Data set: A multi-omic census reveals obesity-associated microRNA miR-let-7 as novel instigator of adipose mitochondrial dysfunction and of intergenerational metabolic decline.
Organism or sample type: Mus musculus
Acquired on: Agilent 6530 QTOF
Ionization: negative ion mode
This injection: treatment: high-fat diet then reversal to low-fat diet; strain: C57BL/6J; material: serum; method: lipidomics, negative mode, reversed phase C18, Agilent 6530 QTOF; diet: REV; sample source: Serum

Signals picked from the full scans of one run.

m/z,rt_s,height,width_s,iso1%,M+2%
538.028,837,1.2e3,12,-,-
363.137,837,1.2e3,8,-,-
155.080,837,1.2e3,3,-,-
138.022,837,1.1e3,7,-,-
636.013,837,2.5e3,83,-,-
978.999,838,1.3e3,39,-,-
322.989,838,1.1e3,4,-,-
611.005,838,3.0e3,18,-,-
529.010,838,2.8e3,4,-,-
620.026,838,1.1e3,20,-,-
1013.003,838,1.1e3,3,-,-
253.033,839,2.0e3,4,-,-
410.313,839,1.4e3,88,-,-
238.996,839,1.3e3,10,-,-
1059.018,839,1.1e3,32,-,-
793.020,839,1.1e3,5,-,-
857.007,840,1.7e3,42,-,-
155.028,840,1.6e3,4,-,-
212.099,840,1.4e3,18,-,-
195.083,840,1.2e3,8,-,-
101.000,840,2.5e3,31,-,-
356.970,840,1.2e3,7,-,-
624.972,840,1.2e3,23,-,-
1177.781,840,1.1e3,122,-,-
225.024,841,2.3e3,25,-,-
538.022,841,1.3e3,9,-,-
650.994,841,1.4e3,25,-,-
183.076,841,1.2e3,6,-,-
337.232,841,1.2e3,17,-,-
253.030,842,1.9e3,5,-,-
219.009,842,1.1e3,4,-,-
154.999,843,2.1e3,8,-,-
155.030,843,1.7e3,4,-,-
422.134,843,1.6e3,4,-,-
138.020,843,1.2e3,2,-,-
1289.047,843,1.2e3,30,-,-
650.013,843,1.1e3,27,-,-
520.907,844,1.5e3,8,-,-
792.861,844,1.3e3,12,-,-
181.065,844,1.2e3,6,-,-
1161.013,844,1.1e3,23,-,-
265.146,844,1.8e3,11,-,-
241.093,844,1.5e3,6,-,-
283.033,845,3.0e3,33,-,-
520.965,845,2.1e3,23,-,-
642.999,845,1.6e3,8,-,-
303.002,845,1.4e3,34,-,-
286.184,845,1.3e3,79,-,-
356.965,845,1.2e3,5,-,-
613.008,845,1.8e3,3,-,-
1012.994,845,1.1e3,8,-,-
435.160,845,1.1e3,11,-,-
367.032,845,1.1e3,7,-,-
692.996,846,2.5e3,3,-,-
445.989,846,1.3e3,47,-,-
203.032,846,1.9e3,53,-,-
370.011,846,1.2e3,13,-,-
1094.991,846,1.1e3,11,-,-
963.035,847,1.2e3,26,-,-
423.115,847,1.2e3,5,-,-
627.216,847,1.2e3,9,-,-
159.076,848,3.0e3,5,-,-
930.986,848,1.5e3,204,-,-
212.099,848,1.5e3,10,-,-
363.139,848,1.1e3,8,-,-
520.954,849,1.9e3,4,-,-
456.026,849,1.2e3,15,-,-
384.935,849,1.2e3,17,-,-
169.059,849,1.2e3,5,-,-
209.002,849,1.5e3,3,-,-
676.987,849,1.1e3,11,-,-
142.116,850,1.5e3,2,-,-
1079.021,850,1.1e3,10,-,-
629.020,850,1.5e3,64,-,-
465.013,850,1.4e3,4,-,-
1029.022,850,1.4e3,43,-,-
394.978,850,1.1e3,12,-,-
225.025,851,1.9e3,4,-,-
1003.030,851,1.5e3,77,-,-
423.124,851,1.2e3,9,-,-
169.063,851,1.2e3,6,-,-
276.992,852,2.6e3,53,-,-
241.092,852,1.3e3,3,-,-
198.041,852,1.2e3,6,-,-
1085.032,852,1.1e3,17,-,-
522.999,852,2.2e3,24,-,-
179.059,852,1.3e3,14,-,-
594.977,852,1.2e3,15,-,-
311.162,853,1.7e3,3,-,-
322.988,854,1.3e3,6,-,-
169.060,854,1.3e3,9,-,-
1085.020,854,1.2e3,3,-,-
1081.004,854,1.1e3,8,-,-
529.006,855,2.6e3,5,-,-
225.027,855,2.1e3,4,-,-
650.999,855,1.4e3,8,-,-
309.172,855,1.3e3,10,-,-
271.087,855,1.6e3,6,-,-
239.004,855,1.3e3,4,-,-
896.995,855,1.2e3,32,-,-
602.975,856,2.8e3,211,-,-
531.014,856,1.4e3,8,-,-
370.007,856,1.2e3,3,-,-
448.034,856,1.2e3,8,-,-
520.907,856,1.8e3,10,-,-
265.149,856,1.7e3,9,-,-
270.091,856,1.3e3,36,-,-
456.999,857,1.6e3,13,-,-
203.099,857,1.3e3,6,-,-
774.003,858,1.2e3,21,-,-
435.166,858,1.1e3,6,-,-
1141.017,858,1.1e3,13,-,-
154.999,859,2.1e3,14,-,-
875.013,859,1.2e3,12,-,-
702.028,859,1.3e3,134,-,-
161.045,859,1.2e3,3,-,-
423.117,860,1.4e3,9,-,-
1012.989,860,1.3e3,18,-,-
282.249,860,1.3e3,4,-,-
363.983,860,1.1e3,5,-,-
274.964,860,1.1e3,7,-,-
529.036,860,2.2e3,5,-,-
265.146,860,1.8e3,18,-,-
568.994,860,1.3e3,87,-,-
241.094,860,1.3e3,9,-,-
1176.975,860,1.1e3,4,-,-
261.134,861,1.2e3,11,-,-
352.210,861,1.5e3,4,-,-
1143.002,861,1.1e3,28,-,-
217.122,862,1.5e3,4,-,-
1176.994,862,1.2e3,19,-,-
568.991,862,1.2e3,6,-,-
325.185,862,1.2e3,8,-,-
370.008,863,1.6e3,3,-,-
464.139,863,1.6e3,4,-,-
793.018,863,1.3e3,22,-,-
933.003,863,1.2e3,30,-,-
374.992,863,1.1e3,5,-,-
356.963,864,1.4e3,3,-,-
155.030,865,1.7e3,17,-,-
370.020,865,1.3e3,3,-,-
404.992,865,1.1e3,6,-,-
209.003,865,1.4e3,4,-,-
963.031,865,1.2e3,13,-,-
101.002,866,2.5e3,3,-,-
1341.002,866,1.3e3,8,-,-
594.983,866,1.2e3,3,-,-
276.992,868,2.5e3,16,-,-
